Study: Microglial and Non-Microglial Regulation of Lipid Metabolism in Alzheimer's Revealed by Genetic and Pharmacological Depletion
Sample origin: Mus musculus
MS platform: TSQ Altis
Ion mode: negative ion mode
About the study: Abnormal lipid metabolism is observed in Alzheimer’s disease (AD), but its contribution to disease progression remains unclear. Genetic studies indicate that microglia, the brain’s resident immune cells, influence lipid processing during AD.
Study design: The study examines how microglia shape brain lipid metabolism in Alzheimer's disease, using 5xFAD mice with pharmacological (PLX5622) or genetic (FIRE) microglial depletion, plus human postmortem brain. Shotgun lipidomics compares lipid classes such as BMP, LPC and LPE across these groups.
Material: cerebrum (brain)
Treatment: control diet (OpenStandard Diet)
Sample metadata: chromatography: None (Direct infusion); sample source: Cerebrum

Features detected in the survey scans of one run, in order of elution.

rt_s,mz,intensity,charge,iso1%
26,751.3,1.5e5,-,-
26,858.5,1.5e5,-,-
26,653.1,1.3e5,-,-
26,718.6,1.1e5,-,-
26,594.7,1.0e5,1,56
26,940.8,8.1e4,-,-
26,553.3,7.0e4,-,-
26,647.8,5.3e4,-,-
26,739.5,1.3e5,-,-
26,564.0,1.2e5,-,-
26,630.3,8.7e4,-,-
26,901.3,6.5e4,-,-
26,868.9,6.4e4,-,-
27,650.0,1.1e5,-,-
27,783.1,8.6e4,-,-
27,505.3,7.6e4,-,-
27,968.9,5.8e4,-,-
27,685.6,1.0e5,-,-
27,959.5,7.9e4,-,-
27,654.5,5.8e4,-,-
28,719.6,1.3e5,-,-
28,588.0,1.0e5,-,-
28,585.3,8.3e4,-,-
28,995.1,5.1e4,-,-
29,674.2,6.9e4,-,-
29,863.9,1.1e5,-,-
29,943.2,5.6e4,-,-
